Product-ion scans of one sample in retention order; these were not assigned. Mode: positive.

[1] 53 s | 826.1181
Ion m/z | rel. int. (%)
146.061 | 5
188.071 | 46
189.074 | 6
205.097 | 12
622.030 | 100
623.034 | 15

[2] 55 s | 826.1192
Ion m/z | rel. int. (%)
146.060 | 6
188.071 | 53
189.074 | 5
205.097 | 11
622.029 | 100
623.033 | 13

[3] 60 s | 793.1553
Ion m/z | rel. int. (%)
137.096 | 4
154.123 | 33
172.134 | 100
173.136 | 11

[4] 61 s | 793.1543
Ion m/z | rel. int. (%)
137.096 | 5
154.122 | 34
172.133 | 100
173.136 | 13

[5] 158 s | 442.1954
Ion m/z | rel. int. (%)
195.091 | 56
196.093 | 8
209.108 | 11
221.106 | 5
264.149 | 4
266.164 | 100
267.168 | 19
442.198 | 6

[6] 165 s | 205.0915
Ion m/z | rel. int. (%)
98.976 | 6
100.990 | 28
119.001 | 30
124.990 | 6
137.011 | 18
139.052 | 9
143.000 | 8
145.017 | 51
161.065 | 11
163.027 | 100
167.022 | 7
179.023 | 6
181.039 | 64
183.077 | 7
187.025 | 6
189.043 | 71
203.066 | 5

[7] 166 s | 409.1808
Ion m/z | rel. int. (%)
349.182 | 44
350.186 | 8
407.188 | 100

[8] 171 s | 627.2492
Ion m/z | rel. int. (%)
451.215 | 100
452.221 | 25
453.224 | 6
624.030 | 14
625.028 | 6
627.250 | 6

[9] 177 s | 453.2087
Ion m/z | rel. int. (%)
393.209 | 30
394.213 | 8
451.214 | 100

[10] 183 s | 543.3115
Ion m/z | rel. int. (%)
87.041 | 5
207.057 | 6
233.068 | 9
251.079 | 20
277.043 | 4
277.098 | 25
278.101 | 8
303.106 | 11
321.127 | 8
391.162 | 7
409.166 | 10
410.176 | 5
453.153 | 6
453.200 | 31
454.199 | 5
481.254 | 4
482.267 | 5
497.172 | 4
497.224 | 100
498.230 | 15
499.228 | 9
500.305 | 17
501.312 | 5
523.271 | 24
524.274 | 8
541.281 | 30

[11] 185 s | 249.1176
Ion m/z | rel. int. (%)
100.994 | 12
117.036 | 5
119.000 | 11
126.044 | 5
137.013 | 13
139.049 | 6
143.001 | 7
145.017 | 46
155.024 | 10
161.017 | 4
161.061 | 4
163.030 | 68
179.022 | 5
181.037 | 48
183.081 | 8
189.044 | 52
190.050 | 5
195.051 | 5
205.033 | 5
207.053 | 100
208.055 | 9
209.054 | 6
221.064 | 5
225.059 | 6
227.103 | 13
231.051 | 6
233.071 | 64
249.120 | 8

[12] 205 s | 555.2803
Ion m/z | rel. int. (%)
149.038 | 2
175.040 | 2
181.116 | 2
255.113 | 2
313.124 | 2
537.218 | 2
537.268 | 8
553.293 | 2
555.281 | 100

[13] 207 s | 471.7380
Ion m/z | rel. int. (%)
86.096 | 6
110.071 | 94
130.065 | 12
132.102 | 17
159.092 | 53
165.079 | 17
169.076 | 13
170.061 | 12
173.131 | 12
195.088 | 16
216.103 | 9
225.098 | 6
245.188 | 7
246.107 | 6
251.130 | 12
279.120 | 9
288.129 | 9
296.151 | 100
297.151 | 14
306.121 | 35
307.128 | 7
316.131 | 20
324.145 | 84
325.146 | 27
368.123 | 6
385.155 | 6
435.180 | 18
453.186 | 23

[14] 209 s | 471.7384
Ion m/z | rel. int. (%)
86.096 | 17
110.071 | 66
132.102 | 14
152.084 | 10
159.092 | 79
160.095 | 15
165.076 | 22
169.075 | 26
170.062 | 8
173.129 | 18
195.086 | 11
216.102 | 11
225.098 | 16
251.128 | 15
270.118 | 12
279.131 | 8
288.130 | 14
296.151 | 100
297.153 | 15
306.119 | 52
307.115 | 12
316.125 | 12
324.145 | 80
386.144 | 8
435.177 | 17
436.175 | 9
453.188 | 30
454.193 | 14

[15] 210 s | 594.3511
Ion m/z | rel. int. (%)
103.020 | 6
145.068 | 48
147.048 | 100
148.051 | 8
165.060 | 9
189.093 | 16
191.074 | 20
192.079 | 6
236.103 | 8
541.292 | 5

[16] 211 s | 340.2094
Ion m/z | rel. int. (%)
89.060 | 14
154.084 | 5
167.067 | 7
203.005 | 6
212.068 | 6
231.040 | 5
232.029 | 10
233.032 | 5
259.988 | 5
260.028 | 100
261.030 | 14
279.103 | 7
288.022 | 56
289.024 | 16

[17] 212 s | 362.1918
Ion m/z | rel. int. (%)
119.000 | 18
145.021 | 22
146.020 | 18
152.064 | 21
161.055 | 17
163.027 | 47
175.073 | 18
177.111 | 33
181.040 | 49
189.039 | 26
196.074 | 19
207.054 | 100
208.060 | 32
233.069 | 75
237.067 | 23
238.986 | 17
251.074 | 82
252.084 | 43
262.100 | 30
277.097 | 76
278.100 | 20
279.108 | 19
281.088 | 18
303.113 | 18
322.121 | 21
359.685 | 44
360.194 | 32
362.187 | 47

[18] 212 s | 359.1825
Ion m/z | rel. int. (%)
145.019 | 14
152.062 | 6
163.026 | 28
174.074 | 16
177.113 | 8
181.037 | 28
183.072 | 7
189.042 | 19
196.087 | 11
202.113 | 7
205.092 | 12
207.052 | 57
208.055 | 9
218.098 | 20
225.068 | 10
227.112 | 6
231.051 | 8
233.069 | 54
240.113 | 7
251.079 | 100
252.084 | 9
262.125 | 10
277.097 | 76
303.108 | 12
315.169 | 6
321.119 | 21
337.168 | 15
359.180 | 34

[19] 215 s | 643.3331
Ion m/z | rel. int. (%)
79.005 | 2
173.127 | 2
283.987 | 2
602.009 | 2
643.333 | 100

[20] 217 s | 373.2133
Ion m/z | rel. int. (%)
85.088 | 15
89.062 | 22
133.086 | 100
155.008 | 16
159.106 | 14
163.076 | 15
177.112 | 42
194.865 | 13
199.090 | 20
210.920 | 18
217.105 | 14
223.952 | 14
311.184 | 16

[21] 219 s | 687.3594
Ion m/z | rel. int. (%)
147.049 | 3
149.042 | 2
367.128 | 1
373.181 | 1
513.088 | 1
669.339 | 4
687.359 | 100

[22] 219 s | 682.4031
Ion m/z | rel. int. (%)
117.037 | 4
117.089 | 8
129.106 | 5
133.087 | 8
145.067 | 38
147.017 | 5
147.048 | 100
189.049 | 7
189.092 | 17
191.073 | 60
192.077 | 7
227.105 | 5
233.118 | 5
235.100 | 11
279.125 | 8
393.986 | 5
497.266 | 5
621.985 | 5
622.030 | 13
623.025 | 5

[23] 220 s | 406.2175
Ion m/z | rel. int. (%)
89.058 | 9
129.053 | 8
130.065 | 13
133.085 | 26
148.983 | 9
159.092 | 10
167.024 | 9
177.112 | 27
189.042 | 13
191.025 | 9
207.053 | 43
218.104 | 14
225.058 | 9
225.154 | 10
233.070 | 20
240.109 | 11
243.116 | 10
251.079 | 27
260.085 | 11
277.073 | 9
277.097 | 26
303.111 | 11
337.204 | 12
347.139 | 11
403.207 | 11
403.715 | 27
404.208 | 12
406.213 | 100

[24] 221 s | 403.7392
Ion m/z | rel. int. (%)
89.062 | 38
133.084 | 33
145.023 | 11
159.093 | 12
163.026 | 12
174.069 | 29
177.109 | 35
181.037 | 26
189.044 | 50
196.086 | 23
207.055 | 59
218.102 | 36
221.138 | 17
233.070 | 53
240.112 | 12
249.180 | 11
251.079 | 100
252.084 | 30
255.076 | 12
259.087 | 11
277.096 | 91
281.092 | 11
303.112 | 14
321.122 | 36
365.144 | 34
391.168 | 15

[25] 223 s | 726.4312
Ion m/z | rel. int. (%)
89.058 | 5
103.019 | 11
117.037 | 6
121.034 | 9
135.121 | 4
145.069 | 30
146.067 | 7
147.047 | 100
148.049 | 8
189.094 | 12
190.098 | 6
191.074 | 34
235.100 | 8
236.097 | 5
251.956 | 5
620.117 | 4

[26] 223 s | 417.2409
Ion m/z | rel. int. (%)
89.059 | 31
133.086 | 100
169.090 | 16
177.109 | 63
207.055 | 15
215.091 | 16
227.092 | 15
261.126 | 15
303.137 | 15
305.155 | 26
331.165 | 17

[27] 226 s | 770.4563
Ion m/z | rel. int. (%)
121.032 | 4
145.067 | 19
147.048 | 100
148.052 | 6
189.095 | 15
191.073 | 40
192.073 | 7
235.100 | 7
325.149 | 5
622.010 | 5
718.403 | 6

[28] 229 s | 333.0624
Ion m/z | rel. int. (%)
198.081 | 13
210.093 | 4
212.096 | 9
213.065 | 5
213.104 | 23
214.106 | 6
225.066 | 8
226.073 | 36
227.083 | 9
227.115 | 10
229.098 | 9
239.086 | 5
240.090 | 18
241.098 | 100
242.099 | 15
255.113 | 22
256.117 | 7
283.103 | 14
284.111 | 5
333.060 | 6

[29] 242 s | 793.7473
Ion m/z | rel. int. (%)
101.068 | 12
129.097 | 9
169.097 | 8
169.133 | 20
183.149 | 43
185.055 | 23
185.092 | 11
197.130 | 21
203.066 | 9
208.106 | 8
211.144 | 44
213.087 | 100
214.097 | 9
228.166 | 12
230.113 | 13
282.175 | 10
284.125 | 47
285.126 | 8
302.135 | 9
328.111 | 12
339.200 | 34
425.127 | 10
443.145 | 14
514.143 | 9
514.178 | 19
515.170 | 11
763.924 | 24
764.438 | 20

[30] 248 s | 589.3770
Ion m/z | rel. int. (%)
343.165 | 100
344.165 | 15
466.234 | 5
467.241 | 7

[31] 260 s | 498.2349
Ion m/z | rel. int. (%)
119.086 | 7
145.103 | 15
157.102 | 8
159.117 | 42
160.120 | 6
161.131 | 9
165.092 | 7
173.136 | 7
179.107 | 6
193.104 | 6
198.966 | 6
227.180 | 10
243.136 | 12
245.156 | 10
275.113 | 12
291.212 | 6
307.203 | 9
309.218 | 10
325.216 | 35
326.222 | 8
327.089 | 6
327.230 | 48
328.234 | 11
359.202 | 100
360.206 | 21
361.205 | 7
371.071 | 6
480.218 | 13

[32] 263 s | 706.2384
Ion m/z | rel. int. (%)
151.983 | 21
159.120 | 7
185.970 | 12
217.119 | 7
307.206 | 9
309.226 | 16
310.003 | 7
325.216 | 21
326.222 | 7
327.233 | 77
328.234 | 13
343.209 | 29
344.213 | 7
359.204 | 63
360.207 | 19
361.220 | 100
362.224 | 18
363.220 | 5
373.168 | 7
391.176 | 35
392.181 | 14
512.195 | 41
513.196 | 9
530.205 | 57
531.213 | 20
532.209 | 9
644.012 | 8
706.236 | 26

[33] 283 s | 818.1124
Ion m/z | rel. int. (%)
101.075 | 7
120.080 | 31
129.103 | 11
130.065 | 7
136.076 | 11
147.046 | 8
182.081 | 6
183.075 | 9
187.068 | 7
199.114 | 8
207.110 | 28
235.106 | 7
258.107 | 6
267.150 | 22
268.149 | 6
300.163 | 7
310.168 | 8
364.164 | 7
379.950 | 8
464.851 | 7
537.269 | 8
604.789 | 14
633.765 | 18
715.367 | 6
718.660 | 9
731.684 | 100
732.682 | 11
777.694 | 12

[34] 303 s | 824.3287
Ion m/z | rel. int. (%)
110.071 | 13
120.080 | 51
121.085 | 7
129.102 | 27
130.061 | 8
133.059 | 5
136.075 | 11
144.078 | 7
159.089 | 23
162.091 | 10
187.069 | 8
201.085 | 7
207.112 | 100
208.115 | 18
227.099 | 6
235.107 | 30
236.111 | 5
244.091 | 7
258.106 | 4
310.176 | 11
315.131 | 7
364.175 | 5
382.174 | 7
382.202 | 5

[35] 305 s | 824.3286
Ion m/z | rel. int. (%)
86.096 | 5
110.072 | 5
120.080 | 53
121.084 | 7
129.103 | 21
130.064 | 12
133.063 | 6
136.076 | 16
159.092 | 27
162.091 | 9
165.053 | 7
173.130 | 5
187.075 | 7
207.112 | 100
208.117 | 9
217.095 | 6
226.123 | 5
233.165 | 5
235.108 | 33
240.133 | 7
244.088 | 6
258.115 | 5
293.152 | 5
299.137 | 5
300.148 | 6
310.173 | 6
364.164 | 5
451.200 | 5

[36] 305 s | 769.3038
Ion m/z | rel. int. (%)
103.054 | 6
110.071 | 20
115.089 | 10
120.081 | 61
129.103 | 11
130.065 | 15
132.080 | 6
136.075 | 10
141.067 | 8
159.088 | 25
162.091 | 18
173.094 | 10
182.086 | 6
187.075 | 7
195.081 | 7
199.113 | 6
201.086 | 9
207.113 | 100
208.116 | 19
226.122 | 7
227.105 | 5
235.107 | 29
258.113 | 9
310.178 | 8
315.129 | 13
355.194 | 6
364.167 | 8
382.177 | 9

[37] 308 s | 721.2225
Ion m/z | rel. int. (%)
110.072 | 8
120.081 | 61
121.085 | 7
129.103 | 20
130.067 | 16
136.077 | 12
159.089 | 31
160.092 | 7
162.094 | 10
170.065 | 6
173.092 | 11
181.061 | 6
187.072 | 15
199.109 | 6
207.113 | 100
208.114 | 17
226.118 | 17
227.063 | 7
227.102 | 11
235.107 | 28
236.105 | 6
244.087 | 7
272.128 | 7
310.170 | 7
311.182 | 6
315.127 | 7
355.193 | 6
370.163 | 6

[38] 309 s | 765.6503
Ion m/z | rel. int. (%)
86.099 | 11
110.068 | 13
120.081 | 99
129.101 | 21
130.063 | 17
133.060 | 9
136.076 | 25
144.079 | 8
159.092 | 57
162.092 | 15
173.089 | 9
181.106 | 9
184.072 | 11
199.113 | 8
201.086 | 18
207.114 | 100
208.113 | 13
226.122 | 8
227.103 | 10
234.171 | 9
235.110 | 35
244.093 | 13
267.151 | 20
272.123 | 9
315.137 | 9
337.186 | 11
355.192 | 10
382.173 | 12

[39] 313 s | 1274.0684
Ion m/z | rel. int. (%)
101.070 | 18
129.106 | 27
148.064 | 11
159.088 | 15
187.077 | 11
226.120 | 31
230.114 | 100
231.120 | 12
240.099 | 10
257.125 | 18
341.156 | 9
354.180 | 21
358.173 | 71
359.178 | 17
462.222 | 40
463.213 | 9
469.206 | 16
575.310 | 9
674.377 | 9
704.376 | 9
711.340 | 9
729.282 | 9
730.282 | 13
761.404 | 20
762.414 | 11
874.481 | 24
875.496 | 10
973.562 | 16

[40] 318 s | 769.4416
Ion m/z | rel. int. (%)
103.055 | 12
110.071 | 14
115.086 | 8
120.080 | 50
129.101 | 16
130.065 | 7
132.081 | 6
133.062 | 7
136.079 | 13
159.093 | 23
162.092 | 13
173.092 | 8
186.090 | 9
187.070 | 9
199.107 | 7
201.083 | 10
207.113 | 100
208.113 | 9
217.096 | 7
227.105 | 11
235.107 | 23
236.117 | 6
240.134 | 9
258.107 | 5
310.180 | 5
355.200 | 5
364.168 | 6
536.269 | 7

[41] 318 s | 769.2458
Ion m/z | rel. int. (%)
102.058 | 6
110.072 | 24
115.086 | 5
120.080 | 64
129.103 | 19
130.062 | 8
132.083 | 7
133.058 | 5
136.077 | 14
159.093 | 38
160.096 | 6
162.093 | 9
182.080 | 11
187.073 | 8
195.089 | 6
207.113 | 100
208.116 | 9
209.121 | 6
226.079 | 6
226.119 | 6
233.166 | 8
235.108 | 33
244.128 | 9
267.146 | 7
272.125 | 6
310.172 | 8
315.131 | 6
355.203 | 7

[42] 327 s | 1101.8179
Ion m/z | rel. int. (%)
101.071 | 7
120.081 | 40
121.085 | 7
129.100 | 16
130.051 | 11
136.076 | 41
147.076 | 24
173.132 | 7
201.123 | 7
215.136 | 7
216.100 | 13
229.114 | 10
230.112 | 15
234.123 | 9
248.126 | 59
249.127 | 7
270.146 | 27
283.140 | 7
311.170 | 9
398.200 | 17
400.224 | 9
416.213 | 100
417.216 | 30
422.205 | 10
440.213 | 32
544.269 | 8
702.345 | 20
815.430 | 11

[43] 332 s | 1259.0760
Ion m/z | rel. int. (%)
120.080 | 14
129.102 | 9
136.074 | 10
147.077 | 15
169.097 | 9
171.118 | 4
229.117 | 6
230.112 | 11
248.125 | 33
270.144 | 19
288.157 | 4
398.200 | 16
399.208 | 5
416.215 | 100
417.219 | 27
440.215 | 20
441.216 | 4
544.270 | 7
684.335 | 5
702.336 | 8
703.333 | 5

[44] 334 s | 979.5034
Ion m/z | rel. int. (%)
120.080 | 79
121.082 | 10
129.103 | 23
136.075 | 81
147.078 | 31
169.096 | 10
173.119 | 10
201.123 | 18
212.104 | 12
216.096 | 30
219.150 | 9
223.107 | 14
230.115 | 35
234.123 | 23
247.141 | 10
248.125 | 80
270.148 | 23
283.144 | 19
301.149 | 9
379.161 | 19
398.199 | 27
400.221 | 10
416.215 | 100
417.212 | 24
440.212 | 26
511.244 | 10
556.271 | 13
702.334 | 10

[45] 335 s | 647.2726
Ion m/z | rel. int. (%)
104.107 | 6
132.081 | 6
188.071 | 7
190.080 | 10
205.091 | 8
207.108 | 11
243.119 | 8
255.116 | 18
271.145 | 9
283.106 | 9
285.116 | 6
286.129 | 6
299.068 | 8
299.138 | 100
300.139 | 10
301.116 | 13
301.147 | 9
326.115 | 6
327.138 | 19
328.148 | 6
329.138 | 6
331.134 | 6
383.153 | 7
441.161 | 15
443.176 | 10
587.282 | 7
645.266 | 6
647.263 | 38

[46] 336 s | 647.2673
Ion m/z | rel. int. (%)
91.053 | 5
102.101 | 6
110.071 | 5
115.040 | 5
120.081 | 6
146.068 | 5
159.042 | 5
163.093 | 5
172.081 | 6
190.083 | 6
197.108 | 6
207.106 | 5
244.938 | 5
255.108 | 9
282.140 | 7
299.140 | 100
300.139 | 9
301.113 | 11
313.156 | 6
327.138 | 7
329.142 | 8
411.132 | 5
441.137 | 6
443.183 | 14
517.269 | 7
644.992 | 5
645.263 | 13
647.267 | 27

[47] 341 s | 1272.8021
Ion m/z | rel. int. (%)
120.082 | 25
129.102 | 11
130.049 | 7
147.076 | 23
184.070 | 20
204.088 | 8
216.094 | 11
230.114 | 10
248.125 | 44
249.127 | 10
270.145 | 14
271.146 | 8
288.156 | 15
311.145 | 8
311.169 | 9
379.163 | 7
398.204 | 27
399.199 | 9
400.206 | 7
416.213 | 100
417.220 | 12
422.203 | 7
427.231 | 8
440.213 | 24
523.215 | 8
544.271 | 7
702.339 | 8
944.475 | 7

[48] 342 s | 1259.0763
Ion m/z | rel. int. (%)
120.082 | 20
129.104 | 9
130.048 | 6
136.075 | 10
141.101 | 4
147.077 | 13
159.078 | 4
169.097 | 9
201.121 | 4
212.104 | 4
216.097 | 10
219.151 | 5
230.114 | 8
248.124 | 36
270.147 | 19
276.134 | 4
288.158 | 5
301.151 | 5
311.173 | 5
319.161 | 5
398.207 | 10
416.213 | 100
417.219 | 22
437.202 | 6
440.214 | 17
441.218 | 6
544.271 | 7
702.349 | 5

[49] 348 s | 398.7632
Ion m/z | rel. int. (%)
86.098 | 10
125.001 | 13
137.002 | 7
163.016 | 22
180.963 | 6
184.076 | 7
192.944 | 5
266.026 | 5
289.944 | 6
295.189 | 6
313.199 | 8
319.158 | 10
319.198 | 31
320.198 | 17
331.214 | 15
335.192 | 5
337.140 | 6
337.201 | 100
338.207 | 27
339.208 | 14
355.209 | 7
375.964 | 5

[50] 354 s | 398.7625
Ion m/z | rel. int. (%)
86.097 | 11
124.999 | 7
133.010 | 6
162.944 | 6
162.983 | 5
163.017 | 13
184.072 | 13
190.948 | 4
193.086 | 5
198.962 | 4
201.044 | 4
213.051 | 6
271.950 | 4
295.189 | 4
313.208 | 10
319.197 | 35
331.215 | 9
332.227 | 4
335.206 | 4
337.138 | 4
337.205 | 100
338.211 | 19
339.215 | 8
355.212 | 7

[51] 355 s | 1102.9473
Ion m/z | rel. int. (%)
101.072 | 12
120.082 | 55
129.100 | 10
136.075 | 55
137.075 | 10
141.104 | 14
147.076 | 27
184.071 | 9
197.128 | 8
201.126 | 13
216.098 | 18
230.114 | 9
234.123 | 10
248.122 | 62
252.133 | 10
270.143 | 14
311.148 | 12
319.161 | 12
398.200 | 22
399.201 | 8
400.217 | 12
416.214 | 100
417.218 | 23
422.201 | 9
440.210 | 34
529.255 | 8
594.253 | 8
702.338 | 16

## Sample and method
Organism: Homo sapiens
Acquired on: maXis
Material: plasma
Study: S aureus infection biomarkers
Accession: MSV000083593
